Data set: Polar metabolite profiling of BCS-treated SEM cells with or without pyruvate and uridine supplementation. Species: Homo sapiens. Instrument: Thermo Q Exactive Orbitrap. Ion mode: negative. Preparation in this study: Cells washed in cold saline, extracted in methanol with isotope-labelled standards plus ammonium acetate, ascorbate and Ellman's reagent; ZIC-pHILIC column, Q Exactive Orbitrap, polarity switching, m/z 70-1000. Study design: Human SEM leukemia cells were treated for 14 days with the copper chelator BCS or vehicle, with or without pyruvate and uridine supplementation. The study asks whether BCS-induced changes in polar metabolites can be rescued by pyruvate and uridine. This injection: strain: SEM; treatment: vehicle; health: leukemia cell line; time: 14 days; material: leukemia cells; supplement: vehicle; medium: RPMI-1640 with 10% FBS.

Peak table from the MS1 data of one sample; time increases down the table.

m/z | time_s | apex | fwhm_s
201.113 | 433 | 1.2e5 | 13
533.983 | 433 | 1.1e5 | 8
389.015 | 433 | 9.4e4 | 9
345.023 | 433 | 9.0e4 | 4
161.045 | 433 | 8.4e4 | 15
347.043 | 433 | 7.9e4 | 6
361.021 | 433 | 6.8e4 | 6
259.129 | 433 | 6.6e4 | 10
263.040 | 433 | 6.0e4 | 6
564.008 | 434 | 1.3e5 | 6
274.480 | 434 | 1.2e5 | 7
505.002 | 434 | 1.1e5 | 9
318.051 | 434 | 9.3e4 | 4
362.993 | 434 | 1.3e6 | 3
172.025 | 434 | 1.2e6 | 10
260.993 | 434 | 1.2e6 | 4
275.013 | 434 | 1.2e6 | 4
380.986 | 434 | 9.3e5 | 26
276.987 | 434 | 7.8e5 | 4
275.979 | 434 | 7.3e5 | 3
110.991 | 434 | 4.7e5 | 6
142.014 | 434 | 4.7e5 | 12
197.030 | 434 | 4.2e5 | 9
408.047 | 434 | 4.1e5 | 6
406.992 | 434 | 4.0e5 | 4
426.937 | 434 | 3.9e5 | 3
363.038 | 434 | 3.9e5 | 5
493.063 | 434 | 3.2e5 | 6
774.960 | 434 | 3.1e5 | 7
294.993 | 434 | 3.0e5 | 13
782.948 | 434 | 2.3e5 | 7
373.021 | 434 | 2.3e5 | 6
381.969 | 434 | 2.2e5 | 9
171.066 | 434 | 2.1e5 | 59
187.025 | 434 | 2.1e5 | 9
126.020 | 434 | 2.0e5 | 9
425.003 | 434 | 1.9e5 | 9
427.054 | 434 | 1.9e5 | 6
375.037 | 434 | 1.7e5 | 3
197.977 | 434 | 1.7e5 | 16
219.014 | 434 | 1.7e5 | 9
270.101 | 434 | 1.6e5 | 61
335.043 | 434 | 1.5e5 | 4
296.476 | 434 | 1.4e5 | 8
274.056 | 434 | 1.4e5 | 6
407.027 | 434 | 1.2e5 | 5
387.821 | 434 | 1.2e5 | 10
277.995 | 434 | 1.2e5 | 4
485.078 | 434 | 1.2e5 | 7
304.067 | 434 | 1.0e5 | 6
571.017 | 434 | 1.0e5 | 8
431.094 | 434 | 1.0e5 | 3
244.007 | 434 | 1.0e5 | 9
152.035 | 434 | 1.0e5 | 19
149.045 | 434 | 9.8e4 | 7
74.025 | 434 | 9.7e4 | 13
389.052 | 434 | 9.4e4 | 9
180.989 | 434 | 9.1e4 | 7
197.045 | 434 | 8.8e4 | 9
335.060 | 434 | 8.5e4 | 16
287.041 | 434 | 8.4e4 | 10
135.045 | 434 | 7.4e4 | 6
125.995 | 434 | 6.9e4 | 7
247.046 | 434 | 6.9e4 | 7
549.968 | 434 | 6.9e4 | 7
492.067 | 434 | 6.7e4 | 6
306.026 | 434 | 6.3e4 | 7
344.979 | 434 | 6.2e4 | 3
198.059 | 434 | 6.0e4 | 15
579.001 | 435 | 1.8e5 | 12
318.932 | 435 | 1.7e5 | 10
502.980 | 435 | 1.2e5 | 7
595.957 | 435 | 8.7e4 | 7
111.008 | 436 | 1.1e6 | 4
152.996 | 436 | 7.2e5 | 10
241.020 | 436 | 6.9e5 | 6
126.905 | 436 | 6.2e5 | 12
150.002 | 436 | 5.4e5 | 9
115.003 | 436 | 5.0e5 | 10
423.059 | 436 | 3.8e5 | 15
334.989 | 436 | 1.7e5 | 8
217.016 | 436 | 1.2e5 | 12
125.002 | 436 | 8.6e4 | 12
86.033 | 436 | 8.6e4 | 9
273.025 | 436 | 8.4e4 | 9
109.040 | 436 | 6.8e4 | 10
123.014 | 437 | 3.7e5 | 9
151.026 | 437 | 2.1e5 | 7
137.024 | 437 | 9.7e4 | 12
422.062 | 437 | 9.4e4 | 13
307.969 | 437 | 9.3e4 | 6
159.997 | 437 | 8.9e4 | 6
316.739 | 437 | 7.8e4 | 9
293.996 | 437 | 7.4e4 | 15
159.030 | 437 | 7.2e4 | 16
507.034 | 438 | 6.4e4 | 9
362.993 | 439 | 5.0e5 | 4
245.039 | 439 | 3.5e5 | 9
276.016 | 439 | 1.3e5 | 3
339.200 | 439 | 1.2e5 | 7
343.028 | 439 | 1.2e5 | 9
278.013 | 439 | 1.1e5 | 9
130.087 | 439 | 9.7e4 | 22
281.028 | 439 | 9.3e4 | 13
298.003 | 439 | 8.2e4 | 10
608.974 | 439 | 7.2e4 | 4
421.002 | 439 | 5.9e4 | 7
242.028 | 440 | 1.4e6 | 6
586.992 | 440 | 3.5e5 | 4
229.986 | 440 | 2.5e5 | 3
319.987 | 440 | 1.1e5 | 9
276.986 | 440 | 7.3e4 | 4
405.028 | 440 | 3.8e5 | 7
108.003 | 440 | 1.6e5 | 19
98.025 | 440 | 1.4e5 | 57
228.996 | 440 | 1.2e5 | 7
525.045 | 440 | 8.6e4 | 10
305.051 | 440 | 7.8e4 | 15
190.949 | 440 | 6.7e4 | 9
368.010 | 440 | 6.7e4 | 16
213.001 | 440 | 6.2e4 | 7
138.002 | 442 | 1.4e6 | 27
112.988 | 442 | 6.1e5 | 19
381.990 | 442 | 1.5e5 | 23
111.009 | 443 | 1.1e6 | 7
87.009 | 443 | 9.8e5 | 22
120.070 | 443 | 9.2e5 | 13
143.108 | 443 | 8.4e5 | 24
461.074 | 443 | 6.7e5 | 18
367.006 | 443 | 3.3e5 | 21
265.056 | 443 | 1.7e5 | 13
215.020 | 443 | 1.4e5 | 9
139.998 | 443 | 7.7e4 | 12
171.030 | 445 | 8.7e5 | 18
80.965 | 445 | 5.3e5 | 9
229.986 | 445 | 2.0e5 | 3
460.077 | 445 | 1.7e5 | 20
259.046 | 445 | 1.7e5 | 39
469.083 | 445 | 7.0e4 | 19
130.998 | 445 | 6.1e4 | 7
124.022 | 446 | 3.8e5 | 57
127.999 | 446 | 2.8e5 | 45
151.061 | 446 | 2.3e5 | 16
164.989 | 446 | 2.2e5 | 24
379.978 | 446 | 2.1e5 | 27
182.999 | 446 | 1.4e5 | 24
356.998 | 446 | 1.2e5 | 27
158.003 | 446 | 1.2e5 | 9
487.093 | 446 | 1.1e5 | 19
371.066 | 446 | 1.0e5 | 53
179.056 | 446 | 7.7e4 | 13
146.025 | 446 | 7.7e4 | 50
177.092 | 446 | 6.5e4 | 33
98.967 | 446 | 6.1e4 | 7
260.053 | 446 | 5.9e4 | 7
297.047 | 447 | 3.6e5 | 50
355.052 | 447 | 1.1e5 | 15
75.009 | 448 | 9.4e5 | 63
87.045 | 448 | 3.3e5 | 57
101.061 | 448 | 2.7e5 | 137
303.035 | 448 | 1.5e5 | 18
185.082 | 448 | 1.1e5 | 77
113.024 | 448 | 9.8e4 | 62
129.030 | 448 | 9.3e4 | 51
250.145 | 448 | 7.0e4 | 28
478.089 | 448 | 6.9e4 | 13
387.018 | 448 | 6.1e4 | 12
92.025 | 448 | 5.9e4 | 7
260.992 | 449 | 1.2e6 | 3
229.986 | 449 | 9.8e5 | 3
350.976 | 449 | 9.5e5 | 3
274.000 | 449 | 9.4e5 | 3
586.993 | 449 | 9.2e5 | 3
362.993 | 449 | 9.0e5 | 3
275.013 | 449 | 8.0e5 | 3
276.987 | 449 | 6.0e5 | 3
275.980 | 449 | 4.6e5 | 3
332.063 | 449 | 4.2e5 | 4
303.975 | 449 | 4.1e5 | 3
321.985 | 449 | 3.5e5 | 3
426.937 | 449 | 3.1e5 | 3
261.979 | 449 | 2.8e5 | 3
321.001 | 449 | 2.8e5 | 3
416.946 | 449 | 2.4e5 | 4
228.012 | 449 | 2.0e5 | 3
277.994 | 449 | 1.9e5 | 3
375.038 | 449 | 1.2e5 | 6
407.028 | 449 | 1.1e5 | 3
302.052 | 449 | 1.1e5 | 3
245.015 | 449 | 1.0e5 | 6
241.020 | 449 | 7.4e4 | 4
263.066 | 449 | 6.7e4 | 16
138.986 | 449 | 1.1e6 | 6
110.991 | 449 | 3.1e5 | 6
106.996 | 449 | 2.4e5 | 48
230.010 | 449 | 1.8e5 | 3
625.951 | 449 | 1.7e5 | 6
168.008 | 449 | 1.6e5 | 41
254.015 | 449 | 1.4e5 | 24
185.155 | 449 | 1.1e5 | 54
163.061 | 449 | 1.1e5 | 48
584.976 | 449 | 9.8e4 | 6
92.021 | 449 | 9.4e4 | 47
394.758 | 449 | 8.3e4 | 7
153.991 | 449 | 8.1e4 | 6
352.971 | 449 | 7.9e4 | 4
375.074 | 449 | 7.5e4 | 10
96.009 | 449 | 7.3e4 | 24
227.092 | 449 | 7.2e4 | 3
134.046 | 449 | 6.1e4 | 12
167.989 | 449 | 6.0e4 | 9
284.041 | 449 | 5.7e4 | 9
305.032 | 450 | 3.1e5 | 10
323.043 | 450 | 9.9e4 | 9
123.015 | 451 | 7.2e5 | 39
187.097 | 451 | 3.4e5 | 24
479.084 | 451 | 3.1e5 | 15
169.016 | 451 | 2.6e5 | 56
458.902 | 451 | 2.5e5 | 28
476.085 | 451 | 1.8e5 | 14
549.986 | 451 | 1.1e5 | 16
304.036 | 451 | 9.6e4 | 7
531.116 | 451 | 5.9e4 | 12
478.099 | 452 | 6.5e4 | 11
99.009 | 452 | 1.2e6 | 13
424.054 | 452 | 1.7e5 | 29
189.091 | 452 | 1.6e5 | 14
249.149 | 452 | 1.1e5 | 47
453.088 | 452 | 1.1e5 | 16
477.068 | 452 | 6.6e4 | 15
87.009 | 454 | 1.3e6 | 9
206.030 | 454 | 1.2e6 | 30
197.977 | 454 | 1.2e5 | 11
169.000 | 454 | 1.1e5 | 45
127.076 | 454 | 9.9e4 | 60
169.087 | 454 | 9.5e4 | 45
185.112 | 454 | 9.4e4 | 54
152.035 | 454 | 8.8e4 | 21
152.980 | 454 | 8.2e4 | 41
130.998 | 454 | 7.4e4 | 38
212.075 | 454 | 6.8e4 | 11
191.011 | 454 | 6.6e4 | 8
210.034 | 455 | 1.3e5 | 47
158.127 | 455 | 1.2e5 | 100
221.030 | 455 | 7.2e4 | 10
112.988 | 457 | 6.2e5 | 12
405.048 | 457 | 1.7e5 | 20
170.993 | 457 | 1.2e5 | 23
291.008 | 457 | 1.1e5 | 26
144.111 | 457 | 9.1e4 | 47
423.070 | 457 | 8.0e4 | 23
213.186 | 457 | 7.3e4 | 77
127.040 | 457 | 6.0e4 | 27
330.047 | 458 | 1.1e5 | 25
406.044 | 458 | 4.3e5 | 35
223.028 | 458 | 1.9e5 | 47
170.008 | 458 | 1.7e5 | 56
425.056 | 458 | 1.4e5 | 15
398.057 | 458 | 8.2e4 | 36
131.071 | 458 | 7.1e4 | 30
298.047 | 458 | 6.8e4 | 53
149.034 | 458 | 6.0e4 | 12
198.061 | 458 | 5.9e4 | 9
122.033 | 458 | 5.8e4 | 12
347.026 | 460 | 2.6e5 | 36
784.155 | 460 | 1.7e5 | 9
88.988 | 460 | 1.3e5 | 41
137.024 | 460 | 7.0e4 | 39
168.984 | 460 | 6.7e4 | 38
93.001 | 460 | 6.6e4 | 32
100.004 | 460 | 6.5e4 | 45
135.045 | 460 | 6.2e4 | 26
163.113 | 460 | 6.1e4 | 41
166.054 | 461 | 3.4e5 | 47
229.986 | 461 | 1.5e5 | 3
197.977 | 461 | 1.2e5 | 38
308.980 | 462 | 1.1e5 | 10
71.014 | 463 | 2.9e5 | 21
162.041 | 463 | 2.1e5 | 41
149.045 | 463 | 1.0e5 | 21
185.118 | 463 | 6.7e4 | 33
191.010 | 463 | 6.3e4 | 9
258.985 | 464 | 2.0e5 | 8
260.992 | 464 | 1.1e5 | 6
395.019 | 464 | 7.2e4 | 6
87.009 | 464 | 1.3e6 | 30
135.030 | 464 | 1.3e6 | 36
193.072 | 464 | 1.4e5 | 12
172.958 | 464 | 8.9e4 | 44
161.045 | 464 | 8.3e4 | 29
134.046 | 464 | 7.4e4 | 18
313.004 | 464 | 7.2e4 | 41
100.987 | 464 | 6.9e4 | 36
366.970 | 464 | 6.8e4 | 32
425.073 | 464 | 6.3e4 | 26
189.052 | 464 | 5.9e4 | 15
441.049 | 465 | 6.1e4 | 47
401.057 | 466 | 6.4e5 | 48
93.034 | 466 | 1.9e5 | 50
207.015 | 466 | 9.6e4 | 39
200.174 | 466 | 6.6e4 | 12
100.988 | 466 | 6.2e4 | 26
146.018 | 466 | 5.9e4 | 15
382.063 | 467 | 2.5e5 | 25
95.980 | 467 | 1.5e5 | 53
390.982 | 467 | 1.3e5 | 28
72.993 | 467 | 1.2e5 | 74
205.160 | 467 | 1.1e5 | 47
200.986 | 467 | 8.0e4 | 45
81.046 | 467 | 6.3e4 | 29
342.045 | 467 | 6.0e4 | 27
323.062 | 469 | 3.0e5 | 23
427.053 | 469 | 3.1e5 | 36
197.996 | 469 | 1.2e5 | 23
404.044 | 469 | 1.1e5 | 24
386.034 | 469 | 7.7e4 | 12
419.988 | 469 | 7.4e4 | 36
371.974 | 469 | 5.7e4 | 27
397.079 | 470 | 9.5e4 | 17
364.053 | 470 | 1.7e5 | 23
403.061 | 470 | 1.6e5 | 19
116.983 | 470 | 1.1e5 | 47
86.025 | 470 | 9.0e4 | 51
325.998 | 470 | 7.4e4 | 15
135.030 | 472 | 1.4e6 | 8
270.946 | 472 | 1.1e6 | 11
115.076 | 472 | 7.7e5 | 143
74.991 | 472 | 1.6e5 | 48
78.919 | 472 | 1.3e5 | 12
505.064 | 472 | 8.1e4 | 20
93.019 | 472 | 7.3e4 | 44
399.041 | 473 | 1.0e5 | 21
578.930 | 473 | 8.5e4 | 9
199.097 | 473 | 6.9e4 | 41
254.933 | 473 | 5.8e4 | 9
364.991 | 475 | 8.9e5 | 5
365.993 | 475 | 7.8e5 | 27
408.059 | 475 | 3.9e5 | 40
426.070 | 475 | 2.1e5 | 26
307.988 | 475 | 2.0e5 | 5
308.981 | 475 | 1.3e5 | 5
625.951 | 475 | 1.1e5 | 8
99.009 | 475 | 1.3e6 | 18
381.031 | 475 | 3.4e5 | 35
365.036 | 475 | 2.3e5 | 35
379.069 | 475 | 2.2e5 | 20
341.975 | 475 | 1.6e5 | 23
419.068 | 475 | 1.5e5 | 40
351.074 | 475 | 1.5e5 | 14
201.040 | 475 | 1.4e5 | 29
422.003 | 475 | 1.4e5 | 41
407.063 | 475 | 1.4e5 | 36
198.986 | 475 | 1.3e5 | 54
159.066 | 475 | 1.1e5 | 50
295.885 | 475 | 9.7e4 | 9
563.949 | 475 | 8.9e4 | 17
123.902 | 475 | 8.6e4 | 9
426.057 | 475 | 7.8e4 | 30
319.987 | 475 | 7.7e4 | 18
297.883 | 475 | 7.6e4 | 18
103.040 | 475 | 6.2e4 | 20
523.074 | 475 | 6.1e4 | 18
138.986 | 476 | 5.4e5 | 6
229.986 | 476 | 3.7e5 | 5
76.970 | 476 | 3.0e5 | 54
350.975 | 476 | 2.0e5 | 3
586.992 | 476 | 1.8e5 | 6
260.992 | 476 | 1.6e5 | 5
243.051 | 476 | 1.1e5 | 30
366.995 | 476 | 1.1e5 | 26
274.000 | 476 | 1.0e5 | 6
584.977 | 476 | 9.2e4 | 8
261.149 | 476 | 7.2e4 | 50
253.093 | 476 | 7.1e4 | 9
276.987 | 476 | 7.0e4 | 8
275.979 | 476 | 6.7e4 | 5
277.943 | 476 | 6.4e4 | 24
321.985 | 476 | 5.7e4 | 6
423.039 | 478 | 1.2e5 | 54
235.170 | 478 | 7.2e4 | 48
249.991 | 478 | 6.3e4 | 8
337.042 | 479 | 7.3e4 | 5
96.970 | 480 | 1.1e6 | 6
121.029 | 480 | 6.7e5 | 23
247.994 | 480 | 1.4e5 | 11
433.079 | 480 | 6.7e4 | 13
71.014 | 481 | 3.5e5 | 11
307.988 | 481 | 1.9e5 | 3
179.056 | 481 | 1.3e5 | 23
96.977 | 481 | 1.3e5 | 45
586.993 | 481 | 1.2e5 | 5
377.053 | 481 | 1.1e5 | 14
197.997 | 481 | 1.0e5 | 8
308.981 | 481 | 1.0e5 | 3
625.951 | 481 | 6.7e4 | 5
319.048 | 481 | 6.2e4 | 17
176.028 | 481 | 5.7e4 | 14
361.057 | 483 | 8.1e4 | 18
297.153 | 483 | 7.1e4 | 4
130.087 | 483 | 6.3e4 | 11
